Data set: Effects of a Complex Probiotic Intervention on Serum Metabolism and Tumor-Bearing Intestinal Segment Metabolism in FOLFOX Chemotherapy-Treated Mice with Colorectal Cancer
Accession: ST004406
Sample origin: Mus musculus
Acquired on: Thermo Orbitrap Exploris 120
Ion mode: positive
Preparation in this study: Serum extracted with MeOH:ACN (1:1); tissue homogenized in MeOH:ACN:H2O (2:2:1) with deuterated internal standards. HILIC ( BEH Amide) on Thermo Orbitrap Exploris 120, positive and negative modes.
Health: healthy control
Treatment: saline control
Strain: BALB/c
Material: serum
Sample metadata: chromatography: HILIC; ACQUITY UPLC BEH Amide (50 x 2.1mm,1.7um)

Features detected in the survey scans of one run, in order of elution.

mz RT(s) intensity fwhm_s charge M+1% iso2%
291.958 183 4.2e5 3 - - -
247.949 183 3.8e5 3 - - -
303.975 183 3.2e5 3 - - -
429.869 183 3.0e5 3 - - -
274.909 183 3.0e5 5 - - -
318.918 183 2.9e5 5 - - -
541.880 183 2.9e5 3 - - -
385.861 183 2.4e5 3 - - -
371.962 183 2.2e5 3 - - -
532.803 183 1.9e5 3 - - -
474.764 183 1.9e5 5 - - -
672.697 183 1.7e5 4 - - -
334.873 183 1.6e5 3 - - -
473.782 183 1.5e5 3 - - -
208.014 183 1.4e5 5 - - -
634.741 183 1.3e5 4 - - -
122.924 183 1.2e5 4 - - -
456.830 183 1.2e5 3 - - -
77.927 183 1.1e5 3 - - -
168.949 183 9.6e4 3 - - -
221.956 183 9.2e4 6 - - -
141.913 183 9.0e4 5 - - -
376.807 183 9.0e4 3 - - -
494.768 183 8.2e4 4 - - -
156.042 183 5.8e5 6 - - -
414.763 183 5.0e5 5 - - -
86.909 183 4.6e5 5 - - -
176.008 183 1.7e5 5 - - -
376.788 183 1.6e5 6 - - -
394.103 183 1.4e5 6 - - -
512.719 183 1.3e5 4 - - -
468.731 183 1.3e5 6 - - -
140.047 183 1.2e5 4 - - -
189.967 183 1.2e5 5 - - -
796.525 183 1.1e5 6 - - -
550.677 183 1.1e5 6 - - -
314.787 184 1.9e6 6 - - -
370.754 184 7.9e5 4 - - -
232.842 184 7.7e5 6 - - -
316.785 184 6.7e5 6 - - -
372.752 184 3.0e5 6 - - -
414.744 184 2.9e5 6 - - -
234.840 184 2.4e5 6 - - -
452.699 184 2.3e5 6 - - -
514.700 184 2.2e5 3 - - -
576.698 184 1.7e5 3 - - -
476.744 184 1.4e5 6 - - -
396.790 184 1.4e5 6 - - -
276.832 184 1.4e5 6 - - -
195.881 184 1.4e5 8 - - -
162.900 184 1.3e5 5 - - -
416.742 184 1.3e5 3 - - -
516.698 184 1.2e5 3 - - -
318.783 184 1.1e5 6 - - -
454.698 184 1.1e5 3 - - -
578.698 184 1.0e5 6 - - -
432.841 184 1.0e5 6 - - -
349.971 184 8.7e4 3 - - -
160.901 185 8.6e5 9 - - -
298.814 185 2.9e5 7 - - -
415.739 185 1.7e5 4 - - -
184.133 185 1.6e5 3 - - -
638.698 185 1.4e5 3 - - -
354.780 185 1.4e5 5 - - -
676.655 185 1.3e5 3 - - -
678.654 185 1.0e5 3 - - -
321.131 185 1.0e5 5 - - -
300.811 185 9.5e4 4 - - -
162.076 185 9.0e4 13 - - -
277.105 185 8.8e4 5 - - -
334.864 185 7.3e4 3 - - -
417.737 185 7.2e4 4 - - -
214.039 185 6.7e4 4 - - -
105.110 185 6.3e4 8 - - -
436.726 185 6.0e4 3 - - -
70.065 185 1.0e6 11 1 6 -
102.091 185 1.0e6 9 - - -
102.037 185 1.9e5 9 - - -
145.108 185 1.4e5 8 - - -
78.956 185 1.3e5 7 - - -
382.272 185 1.3e5 16 - - -
73.084 185 6.5e4 7 - - -
141.066 186 2.4e6 4 1 6 -
174.113 186 1.2e6 3 - - -
174.124 186 9.0e5 5 1 9 -
241.155 186 3.4e5 9 - - -
98.071 186 2.3e5 9 - - -
123.055 186 2.1e5 3 - - -
119.118 186 9.8e4 9 - - -
373.133 186 9.5e4 3 - - -
116.076 186 9.5e4 5 - - -
229.118 186 8.3e4 5 - - -
87.067 186 6.6e4 6 - - -
229.155 187 3.8e5 9 1 12 -
271.140 187 1.9e5 2 - - -
199.001 187 1.7e5 12 - - -
144.102 187 1.4e5 6 - - -
133.032 187 8.8e4 9 - - -
168.077 187 8.5e4 8 - - -
95.060 187 7.6e4 7 - - -
445.184 188 8.0e4 9 - - -
144.113 188 7.8e4 8 - - -
239.114 188 5.7e4 6 - - -
274.274 189 3.2e5 9 1 17 -
228.160 189 2.2e5 5 - - -
89.071 189 2.1e5 8 - - -
110.071 189 1.3e5 6 - - -
188.128 189 1.3e5 8 - - -
124.024 189 1.0e5 12 - - -
180.102 189 9.8e4 5 - - -
229.037 189 9.0e4 9 - - -
227.139 189 8.5e4 3 - - -
125.071 189 7.9e4 10 - - -
156.077 189 6.5e4 8 - - -
200.997 189 6.3e4 11 - - -
169.076 189 6.2e4 8 - - -
496.340 189 5.7e4 9 - - -
758.569 189 5.6e4 11 1 50 -
162.113 189 2.4e6 3 - - -
111.055 189 1.1e6 8 1 6 -
245.150 189 6.2e5 3 - - -
227.079 189 3.9e5 3 - - -
97.076 189 3.1e5 8 - - -
262.165 189 2.1e5 3 - - -
190.098 189 1.9e5 8 - - -
131.118 189 1.8e5 5 - - -
202.119 189 1.5e5 8 - - -
197.140 189 1.4e5 9 - - -
111.092 189 1.4e5 9 - - -
225.207 189 1.0e5 9 - - -
231.170 189 9.8e4 5 - - -
128.082 189 8.0e4 8 - - -
188.176 189 7.8e4 8 - - -
161.092 189 7.5e4 6 - - -
116.986 189 7.1e4 12 - - -
125.107 189 6.2e4 8 - - -
290.269 189 6.1e4 8 - - -
135.121 189 6.0e4 12 - - -
202.180 189 5.8e4 9 - - -
133.061 190 2.6e6 3 - - -
115.050 190 2.5e6 3 - - -
130.098 190 1.6e6 9 - - -
90.055 190 9.9e5 3 - - -
74.096 190 7.9e5 9 1 5 -
127.098 190 7.7e5 8 1 6 15
83.060 190 7.0e5 8 1 4 -
101.071 190 4.1e5 7 - - -
112.087 190 3.5e5 9 - - -
84.081 190 2.6e5 8 - - -
99.092 190 2.5e5 8 - - -
189.160 190 2.4e5 9 1 11 11
173.071 190 2.1e5 8 1 13 56
144.066 190 1.9e5 7 - - -
75.055 190 1.9e5 8 - - -
155.043 190 1.9e5 2 - - -
142.086 190 1.6e5 8 - - -
108.056 190 1.3e5 7 - - -
281.090 190 1.3e5 7 - - -
89.035 190 1.2e5 7 - - -
116.082 190 1.2e5 7 - - -
74.060 190 1.1e5 12 - - -
140.118 190 1.1e5 7 - - -
199.999 190 1.1e5 12 - - -
100.076 190 1.0e5 9 - - -
402.098 190 1.0e5 6 - - -
85.076 190 1.0e5 8 - - -
152.071 190 9.9e4 6 - - -
87.055 190 9.6e4 7 - - -
179.118 190 8.9e4 7 - - -
216.134 190 8.7e4 7 - - -
185.092 190 8.7e4 6 - - -
129.066 190 8.6e4 7 - - -
84.044 190 8.4e4 12 - - -
99.055 190 8.3e4 7 - - -
106.086 190 8.2e4 7 - - -
158.165 190 7.6e4 8 - - -
279.093 190 7.6e4 11 - - -
203.150 190 7.4e4 10 - - -
139.062 190 7.3e4 6 - - -
172.133 190 6.5e4 4 - - -
233.915 190 6.5e4 6 - - -
139.123 190 6.2e4 11 - - -
159.076 190 6.2e4 3 - - -
97.040 190 6.2e4 7 - - -
215.139 190 6.1e4 7 - - -
136.062 190 5.9e4 11 - - -
100.112 190 5.9e4 12 - - -
172.097 190 5.7e4 6 - - -
113.071 190 5.7e4 9 - - -
204.134 191 1.5e6 5 1 9 -
294.037 191 7.5e5 3 - - -
104.071 191 7.2e5 5 - - -
86.060 191 3.3e5 4 - - -
246.134 191 2.7e5 6 1 12 -
147.077 191 2.7e5 4 - - -
176.128 191 2.4e5 3 - - -
157.097 191 2.2e5 4 - - -
146.980 191 1.9e5 10 - - -
114.055 191 1.9e5 8 - - -
185.032 191 1.5e5 4 - - -
308.197 191 1.2e5 3 - - -
147.113 191 1.0e5 12 - - -
153.088 191 9.8e4 6 - - -
188.082 191 8.5e4 10 - - -
148.097 191 8.4e4 9 - - -
199.180 191 7.9e4 12 - - -
122.081 191 7.8e4 9 - - -
81.045 191 7.7e4 12 - - -
167.049 191 7.4e4 12 - - -
304.061 191 6.2e4 9 - - -
156.102 191 5.9e4 6 - - -
137.107 191 5.9e4 8 - - -
158.154 191 5.7e4 8 - - -
213.087 191 5.6e4 5 - - -
85.132 192 2.4e6 3 - - -
218.139 192 1.4e6 3 - - -
271.140 192 5.4e5 2 - - -
127.050 192 3.6e5 3 - - -
160.097 192 1.4e5 9 - - -
289.176 192 1.0e5 3 - - -
214.144 192 9.3e4 4 - - -
614.484 192 6.1e4 10 - - -
190.107 193 1.1e6 3 - - -
570.458 193 7.2e4 10 1 30 -
169.170 193 6.5e4 12 - - -
482.405 193 6.4e4 10 - - -
584.473 193 6.1e4 10 - - -
540.447 193 5.9e4 9 - - -
77.079 193 2.7e6 4 1 8 -
114.032 193 5.7e5 4 - - -
152.142 193 4.6e5 3 - - -
610.184 193 1.1e5 12 - - -
179.024 193 9.6e4 4 - - -
684.203 193 8.8e4 13 - - -
141.005 193 7.2e4 12 - - -
174.128 193 6.4e4 12 - - -
338.342 193 6.4e4 12 - - -
168.251 194 2.3e6 3 - - -
118.086 194 7.9e5 3 - - -
161.198 194 3.0e5 3 - - -
158.188 194 2.8e5 3 - - -
83.120 194 2.4e5 3 - - -
123.088 194 1.7e5 3 - - -
205.086 194 1.0e5 12 - - -
87.136 194 9.0e4 3 - - -
526.431 194 7.4e4 10 - - -
148.043 195 2.5e6 3 - - -
166.086 195 1.0e6 3 1 10 -
196.097 195 4.4e5 2 - - -
146.081 195 1.9e5 3 - - -
283.140 195 1.2e5 4 - - -
76.070 195 8.5e4 4 - - -
685.204 195 6.3e4 12 - - -
143.081 196 2.4e6 2 1 6 -
109.076 196 2.7e5 2 - - -
127.106 196 2.4e5 2 - - -
98.058 196 2.2e6 3 - - -
107.114 196 1.1e6 2 - - -
144.927 196 7.4e5 2 - - -
520.919 197 3.1e6 2 - - -
438.916 197 3.0e6 3 - - -
602.923 197 2.7e6 2 - - -
728.912 197 2.5e6 2 - - -
135.003 197 7.6e5 7 - - -
344.985 197 6.1e5 3 - - -
838.962 198 1.7e6 5 - - -
1043.970 198 1.5e6 5 - - -
284.972 198 1.1e6 7 - - -
448.978 198 6.6e5 6 - - -
744.978 198 3.0e6 5 - - -
1165.972 198 2.2e6 5 - - -
1125.472 198 1.6e6 5 - - -
909.484 198 1.1e6 3 - - -
664.998 198 9.1e5 4 - - -
1105.003 198 8.1e5 3 - - -
82.664 198 7.7e5 4 - - -
748.990 198 6.9e5 3 - - -
829.004 198 6.6e5 3 - - -
1167.990 198 6.2e5 3 - - -
530.981 198 5.8e5 3 - - -
1171.536 199 2.7e6 3 2 141 -
1183.516 199 2.6e6 3 - - -
1154.493 199 2.3e6 3 - - -
111.892 199 2.1e6 3 - - -
75.558 199 1.7e6 4 - - -
76.777 199 1.7e6 4 - - -
84.669 199 1.4e6 3 - - -
81.333 199 1.4e6 4 - - -
105.443 199 1.3e6 5 - - -
85.889 199 1.3e6 3 - - -
1132.336 199 1.1e6 3 - - -
500.991 199 1.0e6 5 - - -
582.994 199 1.0e6 5 - - -
121.004 199 1.0e6 3 - - -
80.002 199 1.0e6 3 - - -
90.445 199 9.7e5 3 - - -
89.114 199 9.6e5 3 - - -
747.002 199 9.6e5 3 - - -
418.988 199 9.4e5 6 - - -
228.022 199 9.3e5 4 - - -
95.000 199 9.2e5 3 - - -
99.556 199 7.7e5 3 - - -
299.009 199 7.5e5 5 - - -
91.776 199 6.7e5 3 - - -
72.277 199 5.8e5 3 - - -
81.389 199 5.5e5 3 - - -
76.833 199 5.3e5 3 - - -
961.466 200 2.9e6 5 - - -
1113.491 200 2.9e6 5 2 77 -
516.986 200 2.8e6 7 1 22 -
1002.467 200 2.3e6 5 - - -
96.332 200 2.1e6 5 - - -
72.222 200 1.9e6 5 - - -
584.982 200 1.3e6 4 - - -
93.781 200 1.2e6 3 - - -
543.982 200 1.2e6 3 - - -
830.993 200 1.0e6 3 - - -
1078.002 200 9.6e5 3 - - -
1066.642 200 8.7e5 3 - - -
146.019 200 6.9e5 5 - - -
87.332 200 6.5e5 3 - - -
1124.969 200 3.0e6 5 - - -
186.987 200 2.1e6 8 - - -
254.983 200 9.9e5 7 - - -
625.984 200 9.7e5 3 - - -
827.484 200 7.7e5 3 - - -
73.553 200 7.6e5 5 - - -
78.220 200 6.3e5 4 - - -
920.464 201 3.0e6 6 - - -
879.462 201 2.8e6 6 - - -
1177.953 201 1.7e6 5 - - -
824.971 201 1.3e6 7 - - -
1055.450 201 1.3e6 3 2 105 -
1137.454 201 1.2e6 4 2 72 -
554.999 201 9.9e5 7 - - -
906.974 201 8.7e5 6 - - -
187.009 201 7.6e5 8 - - -
144.985 202 3.0e6 9 - - -
1136.951 202 3.0e6 6 1 30 -
768.439 202 2.9e6 3 - - -
850.442 202 2.9e6 3 - - -
742.967 202 2.9e6 7 - - -
551.451 202 2.8e6 3 - - -
1095.948 202 2.6e6 3 - - -
592.452 202 2.6e6 5 - - -
984.926 202 2.5e6 3 - - -
510.449 202 2.5e6 3 - - -
1025.927 202 2.3e6 3 - - -
1078.909 202 2.1e6 3 - - -
973.447 202 2.1e6 4 2 75 -
809.441 202 2.0e6 5 - - -
891.443 202 1.9e6 3 2 136 -
932.444 202 1.9e6 3 - - -
1066.927 202 1.8e6 3 - - -
1160.914 202 1.8e6 3 - - -
604.433 202 1.6e6 3 2 38 -
1014.449 202 1.6e6 3 - - -
821.421 202 1.5e6 3 - - -
903.424 202 1.5e6 3 - - -
1096.452 202 1.4e6 5 - - -
376.967 202 1.2e6 8 - - -
80.771 202 9.5e5 4 - - -
89.883 202 8.9e5 6 - - -
1032.971 202 7.6e5 5 - - -
469.448 202 6.7e5 3 - - -
271.973 202 5.7e5 4 - - -
810.915 202 3.0e6 4 1 27 -
728.912 202 2.9e6 3 - - -
996.907 202 2.9e6 3 - - -
873.901 202 2.6e6 3 - - -
540.948 202 2.6e6 5 1 17 -
955.905 202 2.2e6 3 - - -
862.422 202 2.1e6 2 - - -
686.436 202 2.1e6 3 - - -
645.434 202 1.8e6 3 - - -
780.420 202 1.7e6 3 - - -
926.884 202 1.7e6 3 - - -
698.417 202 1.7e6 3 - - -
739.418 202 1.6e6 3 - - -
1049.887 202 1.5e6 3 - - -
1008.887 202 1.3e6 3 - - -
563.431 202 1.1e6 3 - - -
657.415 202 1.1e6 3 - - -
71.660 202 1.1e6 4 - - -
481.429 202 1.1e6 3 - - -
766.929 202 1.1e6 6 - - -
952.940 202 1.0e6 3 - - -
833.403 202 1.0e6 3 2 146 -
792.400 202 1.0e6 3 - - -
892.919 202 1.0e6 3 - - -
870.939 202 9.7e5 3 - - -
1102.871 202 9.6e5 3 - - -
976.904 202 9.2e5 3 - - -
522.429 202 8.7e5 3 - - -
706.931 202 7.9e5 4 - - -
344.984 202 6.1e5 6 - - -
574.910 203 3.0e6 3 - - -
462.031 203 3.0e6 2 - - -
709.895 203 2.7e6 3 - - -
627.892 203 2.7e6 3 1 15 -
